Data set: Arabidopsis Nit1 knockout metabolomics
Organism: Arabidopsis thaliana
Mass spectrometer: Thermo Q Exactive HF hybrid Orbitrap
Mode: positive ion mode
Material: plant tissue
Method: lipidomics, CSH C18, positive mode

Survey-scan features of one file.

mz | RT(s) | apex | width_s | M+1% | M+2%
912.854 | 696 | 5.9e5 | 3 | 66 | -
891.794 | 696 | 5.2e5 | 2 | 63 | -
613.572 | 696 | 5.1e5 | 3 | - | -
886.839 | 697 | 2.6e6 | 4 | 64 | 24
404.778 | 697 | 7.5e5 | 5 | 69 | -
848.823 | 698 | 1.0e6 | 4 | - | -
849.827 | 698 | 8.8e5 | 3 | - | -
1034.927 | 698 | 8.5e5 | 3 | 70 | -
242.121 | 698 | 9.5e5 | 144 | - | -
745.627 | 699 | 1.2e6 | 7 | 62 | -
1016.917 | 699 | 1.0e6 | 3 | 90 | -
751.708 | 699 | 9.4e5 | 3 | - | -
367.410 | 699 | 6.5e5 | 3 | - | -
752.726 | 699 | 4.8e5 | 6 | - | -
219.211 | 699 | 2.5e6 | 4 | 15 | -
229.195 | 699 | 2.1e6 | 4 | - | -
301.289 | 699 | 1.3e6 | 3 | - | -
271.243 | 699 | 1.1e6 | 3 | - | -
378.173 | 699 | 1.1e6 | 3 | - | -
360.837 | 699 | 1.0e6 | 3 | - | -
299.274 | 699 | 9.7e5 | 5 | - | -
179.180 | 699 | 8.3e5 | 4 | - | -
261.258 | 699 | 8.3e5 | 3 | - | -
241.195 | 699 | 6.9e5 | 3 | - | -
135.117 | 700 | 4.2e6 | 4 | 9 | -
257.227 | 700 | 3.6e6 | 4 | 20 | -
189.164 | 700 | 2.5e6 | 5 | - | -
149.133 | 700 | 2.3e6 | 5 | - | -
287.274 | 700 | 2.1e6 | 5 | 15 | -
133.101 | 700 | 1.5e6 | 4 | - | -
217.195 | 700 | 1.5e6 | 4 | - | -
201.164 | 700 | 1.1e6 | 3 | - | -
245.227 | 700 | 1.0e6 | 5 | - | -
737.696 | 700 | 9.6e5 | 3 | - | -
163.148 | 700 | 8.9e5 | 4 | - | -
193.195 | 700 | 8.7e5 | 3 | - | -
175.148 | 700 | 5.2e6 | 4 | 13 | -
181.171 | 700 | 4.0e6 | 4 | 12 | -
707.672 | 700 | 3.0e6 | 4 | 67 | 10
203.180 | 700 | 2.8e6 | 5 | 13 | -
259.242 | 700 | 2.6e6 | 4 | 14 | -
181.176 | 700 | 2.5e6 | 4 | 15 | -
215.180 | 700 | 2.1e6 | 3 | - | -
386.378 | 700 | 2.1e6 | 4 | 36 | -
285.258 | 700 | 2.1e6 | 3 | 19 | -
181.422 | 700 | 2.1e6 | 4 | - | -
313.289 | 700 | 2.0e6 | 3 | 18 | -
273.258 | 700 | 1.9e6 | 4 | 18 | -
233.227 | 700 | 1.6e6 | 4 | - | -
205.195 | 700 | 1.6e6 | 4 | - | -
181.427 | 700 | 1.4e6 | 4 | - | -
725.625 | 700 | 1.3e6 | 3 | - | -
367.337 | 700 | 8.7e5 | 4 | - | -
187.148 | 700 | 6.8e5 | 3 | - | -
214.102 | 700 | 1.3e6 | 4 | - | -
378.183 | 701 | 9.8e5 | 4 | - | -
145.101 | 701 | 6.7e5 | 5 | - | -
247.242 | 701 | 1.7e6 | 4 | - | -
159.117 | 701 | 7.0e5 | 4 | - | -
447.348 | 701 | 6.9e5 | 5 | - | -
369.487 | 702 | 9.2e5 | 5 | - | -
360.825 | 702 | 7.9e5 | 5 | - | -
812.581 | 703 | 1.1e6 | 2 | 37 | -
836.822 | 703 | 7.7e5 | 2 | 71 | -
413.802 | 703 | 5.2e5 | 2 | - | -
926.871 | 705 | 4.3e6 | 3 | 73 | 24
886.839 | 705 | 2.7e6 | 4 | 71 | 23
952.886 | 705 | 1.1e6 | 3 | 82 | 30
891.794 | 705 | 4.9e5 | 2 | 68 | -
983.858 | 706 | 4.2e6 | 4 | 74 | 26
681.635 | 706 | 2.6e6 | 4 | 54 | 14
931.826 | 706 | 8.5e5 | 2 | 72 | -
698.662 | 706 | 7.8e5 | 4 | - | -
699.665 | 706 | 6.0e5 | 3 | - | -
999.831 | 706 | 5.1e5 | 3 | - | -
226.952 | 707 | 7.5e5 | 11 | - | -
784.550 | 708 | 2.6e6 | 3 | 50 | 15
545.509 | 708 | 2.2e6 | 2 | 46 | -
874.839 | 708 | 1.9e6 | 2 | 57 | 23
392.779 | 708 | 1.5e6 | 4 | 36 | -
279.153 | 708 | 1.4e6 | 5 | 13 | -
919.826 | 708 | 8.2e5 | 3 | 72 | -
879.795 | 708 | 7.3e5 | 2 | 55 | -
216.923 | 708 | 7.0e5 | 12 | - | -
317.115 | 708 | 6.0e5 | 14 | - | -
619.619 | 708 | 5.7e5 | 3 | - | -
383.368 | 708 | 5.0e5 | 4 | 37 | -
214.101 | 709 | 1.1e6 | 14 | - | -
966.902 | 711 | 1.5e6 | 4 | 98 | 35
156.113 | 711 | 1.1e6 | 12 | - | -
413.267 | 711 | 3.9e6 | 13 | 29 | -
908.866 | 711 | 1.4e6 | 3 | 70 | 18
350.255 | 711 | 5.9e5 | 20 | - | -
131.163 | 712 | 2.8e6 | 17 | - | -
141.001 | 713 | 4.5e6 | 26 | - | -
214.074 | 713 | 7.5e5 | 37 | - | -
1049.904 | 713 | 1.9e6 | 3 | 91 | 30
874.839 | 713 | 1.0e6 | 2 | 57 | 28
749.697 | 713 | 9.6e5 | 3 | 55 | -
1062.959 | 713 | 6.5e5 | 2 | 71 | -
1093.048 | 713 | 5.4e5 | 3 | 105 | -
214.102 | 714 | 1.5e6 | 17 | - | -
824.823 | 714 | 8.9e5 | 3 | 75 | -
149.030 | 714 | 4.8e5 | 9 | - | -
980.280 | 715 | 7.8e5 | 2 | 120 | -
1127.063 | 716 | 2.8e6 | 3 | 87 | 49
156.113 | 716 | 9.7e5 | 19 | - | -
150.027 | 717 | 5.0e6 | 4 | - | -
406.794 | 717 | 4.9e5 | 3 | - | -
369.352 | 717 | 1.7e6 | 4 | 25 | -
392.778 | 717 | 7.1e5 | 2 | 39 | -
784.550 | 717 | 7.1e5 | 3 | 67 | -
812.581 | 717 | 7.1e5 | 3 | 40 | -
952.296 | 717 | 5.1e5 | 2 | - | -
980.918 | 718 | 3.3e6 | 3 | 96 | 41
914.870 | 718 | 3.9e6 | 3 | 69 | -
681.635 | 718 | 3.0e6 | 3 | 51 | 14
864.855 | 718 | 1.1e6 | 3 | 61 | -
1017.790 | 719 | 3.9e6 | 2 | 143 | -
959.857 | 719 | 3.0e6 | 3 | 73 | 23
1017.290 | 719 | 1.7e6 | 2 | - | -
698.662 | 719 | 1.2e6 | 3 | 41 | 7
619.619 | 719 | 1.1e6 | 3 | 57 | -
1006.892 | 719 | 1.0e6 | 3 | 59 | -
150.027 | 720 | 5.1e6 | 3 | - | -
987.807 | 720 | 6.6e5 | 1 | 121 | -
545.509 | 720 | 6.4e5 | 3 | 53 | -
994.933 | 721 | 2.0e6 | 3 | 73 | 25
868.645 | 721 | 6.9e5 | 3 | 68 | -
434.826 | 721 | 5.5e5 | 3 | 75 | -
749.697 | 721 | 7.1e5 | 3 | 71 | -
1051.921 | 721 | 6.9e5 | 3 | 87 | 40
1054.299 | 721 | 1.9e6 | 2 | 176 | -
1058.796 | 721 | 5.4e5 | 2 | - | -
902.871 | 722 | 1.2e6 | 3 | 72 | -
1024.816 | 722 | 9.9e5 | 2 | 119 | -
1091.309 | 723 | 3.8e6 | 2 | - | -
1061.825 | 724 | 1.8e6 | 2 | 107 | -
397.384 | 724 | 9.3e5 | 2 | 29 | -
1061.325 | 724 | 6.1e5 | 2 | - | -
980.938 | 725 | 6.3e5 | 2 | 61 | -
1113.013 | 725 | 5.6e5 | 1 | - | -
1008.950 | 725 | 5.0e5 | 2 | 79 | -
1128.318 | 725 | 3.7e6 | 2 | - | -
1195.127 | 725 | 6.4e5 | 2 | 91 | -
125.533 | 725 | 5.3e5 | 1 | - | -
982.933 | 725 | 5.2e6 | 2 | 73 | -
1098.835 | 725 | 1.3e6 | 2 | 162 | -
896.676 | 725 | 1.2e6 | 3 | 62 | 19
448.841 | 725 | 1.1e6 | 3 | 54 | -
613.572 | 725 | 1.0e6 | 2 | 52 | -
918.901 | 725 | 6.8e5 | 3 | 65 | 29
947.858 | 725 | 5.8e5 | 2 | 74 | -
1098.335 | 725 | 5.7e5 | 2 | - | -
892.886 | 726 | 4.0e6 | 2 | 72 | 24
619.619 | 726 | 7.8e5 | 2 | 53 | -
681.635 | 726 | 6.4e5 | 3 | 67 | -
868.645 | 726 | 6.2e5 | 4 | 41 | -
141.001 | 727 | 4.5e6 | 12 | - | -
1135.844 | 727 | 1.8e6 | 2 | 136 | -
129.645 | 727 | 1.0e6 | 2 | - | -
129.700 | 727 | 9.7e5 | 2 | - | -
129.756 | 727 | 8.4e5 | 2 | - | -
129.589 | 727 | 7.9e5 | 2 | - | -
129.811 | 727 | 6.1e5 | 2 | - | -
434.826 | 727 | 6.1e5 | 3 | 60 | -
130.161 | 727 | 5.4e5 | 15 | - | -
1048.980 | 727 | 1.0e6 | 2 | 93 | -
545.509 | 727 | 5.3e5 | 5 | 42 | -
984.948 | 728 | 3.2e6 | 2 | 83 | 25
1172.854 | 728 | 1.6e6 | 2 | 142 | -
445.368 | 728 | 1.2e6 | 5 | 31 | -
749.697 | 728 | 7.7e5 | 2 | 64 | -
1027.918 | 728 | 5.4e5 | 2 | - | -
932.915 | 728 | 5.0e5 | 2 | 75 | -
535.431 | 729 | 1.7e6 | 3 | 40 | -
930.901 | 729 | 8.1e5 | 2 | 59 | -
924.706 | 729 | 5.8e5 | 2 | - | -
214.102 | 729 | 1.4e6 | 10 | - | -
896.675 | 729 | 5.5e5 | 3 | 77 | -
1008.970 | 729 | 5.2e5 | 2 | 69 | -
996.949 | 730 | 1.3e6 | 2 | 74 | -
448.841 | 730 | 9.1e5 | 2 | 7 | -
214.106 | 730 | 8.8e5 | 37 | - | -
613.572 | 730 | 8.1e5 | 2 | 53 | -
543.494 | 730 | 6.5e5 | 4 | - | -
970.933 | 731 | 5.2e6 | 2 | 70 | 27
1010.965 | 731 | 2.4e6 | 3 | 80 | 32
920.917 | 731 | 8.7e5 | 2 | 68 | -
397.384 | 731 | 1.0e6 | 3 | 43 | -
1050.996 | 732 | 2.6e6 | 2 | 83 | 32
960.949 | 732 | 2.0e6 | 2 | 77 | 28
149.017 | 733 | 4.9e5 | 8 | - | -
998.965 | 734 | 3.4e6 | 2 | 79 | 29
1038.996 | 734 | 1.8e6 | 3 | 81 | 38
1020.991 | 734 | 5.6e5 | 2 | 75 | -
225.210 | 735 | 1.1e6 | 35 | - | -
1079.028 | 735 | 5.8e5 | 2 | - | -
397.384 | 736 | 8.3e5 | 3 | 26 | -
850.619 | 737 | 1.2e6 | 2 | 46 | -
213.191 | 737 | 5.4e5 | 34 | - | -
1026.996 | 737 | 1.5e6 | 3 | 73 | 34
149.017 | 737 | 5.2e5 | 7 | 18 | -
1067.027 | 737 | 2.4e6 | 2 | 90 | 38
1049.023 | 737 | 7.4e5 | 2 | 93 | -
214.102 | 738 | 1.6e6 | 16 | - | -
214.034 | 738 | 5.2e5 | 10 | - | -
1107.058 | 738 | 4.9e5 | 2 | 70 | -
478.390 | 739 | 4.9e6 | 41 | - | -
211.194 | 739 | 1.7e6 | 36 | - | -
367.337 | 739 | 1.7e6 | 2 | 31 | -
130.162 | 740 | 7.8e5 | 10 | - | -
1103.070 | 740 | 5.2e5 | 2 | - | -
1055.028 | 740 | 4.9e5 | 2 | - | -
1095.059 | 740 | 4.4e6 | 2 | 91 | 34
1077.054 | 740 | 1.6e6 | 2 | 68 | 33
681.635 | 740 | 9.4e5 | 3 | 42 | -
1056.030 | 740 | 5.4e5 | 2 | - | -
131.163 | 741 | 4.1e6 | 7 | - | -
1135.089 | 741 | 7.6e5 | 2 | 95 | 50
659.635 | 742 | 4.5e6 | 2 | 48 | 14
479.393 | 742 | 1.5e6 | 44 | 24 | -
1049.962 | 742 | 4.3e6 | 2 | 77 | 35
1115.085 | 742 | 2.4e6 | 2 | 97 | 50
352.249 | 742 | 1.0e6 | 41 | - | -
1129.100 | 742 | 9.4e5 | 2 | 69 | 50
161.133 | 742 | 5.3e5 | 2 | - | -
1123.089 | 743 | 1.4e6 | 2 | 87 | 37
1163.121 | 744 | 1.0e6 | 2 | 95 | 26
1033.043 | 744 | 6.2e5 | 2 | - | -
163.133 | 744 | 1.8e6 | 28 | - | -
131.163 | 744 | 4.7e6 | 6 | - | -
492.405 | 744 | 1.2e6 | 49 | - | -
1151.121 | 745 | 1.3e6 | 2 | 98 | 40
144.175 | 745 | 1.2e6 | 59 | - | -
338.342 | 745 | 7.4e5 | 48 | 36 | -
532.440 | 745 | 6.6e5 | 51 | - | -
206.090 | 746 | 3.0e6 | 57 | - | -
279.142 | 746 | 9.7e5 | 58 | - | -
381.284 | 746 | 6.4e5 | 35 | - | -
214.102 | 747 | 1.4e6 | 6 | - | -
279.145 | 747 | 7.9e5 | 29 | - | -
149.017 | 747 | 7.0e5 | 12 | - | -
209.081 | 748 | 4.3e6 | 14 | 10 | -
191.071 | 748 | 3.2e6 | 16 | - | -
159.011 | 748 | 1.8e6 | 57 | - | -
167.034 | 748 | 1.4e6 | 8 | - | -
130.162 | 748 | 7.5e5 | 3 | - | -
214.080 | 750 | 1.7e6 | 18 | - | -
214.117 | 751 | 5.1e5 | 2 | - | -
151.028 | 752 | 5.7e5 | 23 | - | -
131.163 | 752 | 4.5e6 | 10 | - | -
338.233 | 754 | 6.6e5 | 21 | - | -
130.162 | 755 | 7.7e5 | 6 | - | -
393.291 | 756 | 8.3e5 | 52 | - | -
265.144 | 756 | 6.2e5 | 19 | - | -
121.029 | 756 | 5.8e5 | 39 | - | -
192.074 | 756 | 5.3e5 | 11 | - | -
380.280 | 757 | 2.5e6 | 41 | - | -
283.275 | 757 | 5.1e5 | 36 | 15 | -
132.139 | 759 | 9.9e5 | 59 | - | -
435.323 | 760 | 4.8e5 | 8 | 40 | -
129.102 | 761 | 8.1e5 | 22 | - | -
131.163 | 761 | 5.0e6 | 5 | - | -
236.072 | 761 | 3.1e6 | 21 | - | -
323.197 | 761 | 1.2e6 | 21 | - | -
413.267 | 762 | 3.6e6 | 10 | 29 | 5
156.113 | 762 | 2.0e6 | 16 | 11 | -
206.894 | 762 | 4.9e5 | 3 | - | -
216.923 | 762 | 3.2e6 | 3 | - | -
247.167 | 762 | 2.6e6 | 3 | 15 | -
352.898 | 762 | 1.2e6 | 3 | - | -
218.920 | 762 | 1.1e6 | 3 | - | -
410.857 | 762 | 5.1e5 | 2 | - | -
430.914 | 762 | 2.7e6 | 2 | - | -
317.115 | 762 | 2.6e6 | 3 | 18 | 7
362.927 | 762 | 2.6e6 | 2 | - | -
498.902 | 762 | 1.4e6 | 2 | - | -
420.886 | 762 | 1.3e6 | 2 | - | -
158.964 | 762 | 1.3e6 | 3 | - | -
294.939 | 762 | 1.2e6 | 2 | - | -
252.046 | 762 | 1.0e6 | 6 | 6 | -
488.873 | 762 | 1.0e6 | 2 | - | -
566.890 | 762 | 9.8e5 | 2 | - | -
429.241 | 762 | 8.0e5 | 2 | 24 | -
634.877 | 762 | 7.9e5 | 2 | - | -
556.861 | 762 | 7.6e5 | 2 | - | -
178.095 | 762 | 6.3e5 | 3 | - | -
624.848 | 762 | 5.7e5 | 1 | - | -
284.911 | 762 | 5.2e5 | 3 | - | -
242.121 | 763 | 2.2e6 | 3 | 13 | -
187.058 | 763 | 1.7e6 | 3 | 13 | 9
300.145 | 763 | 3.1e6 | 4 | - | -
258.098 | 763 | 1.8e6 | 3 | - | -
200.074 | 763 | 1.1e6 | 6 | 9 | -
420.969 | 763 | 6.0e5 | 2 | - | -
284.994 | 764 | 1.4e6 | 2 | - | -
198.957 | 764 | 1.4e6 | 2 | - | -
146.165 | 764 | 9.8e5 | 2 | - | -
264.929 | 764 | 6.5e5 | 3 | - | -
324.218 | 764 | 3.3e6 | 6 | 20 | 2
258.150 | 765 | 6.6e5 | 7 | - | -
362.927 | 765 | 1.1e6 | 4 | 10 | -
430.915 | 765 | 9.5e5 | 4 | - | -
352.898 | 765 | 6.2e5 | 6 | - | -
420.886 | 766 | 5.1e5 | 5 | - | -
164.921 | 768 | 1.1e6 | 11 | - | -
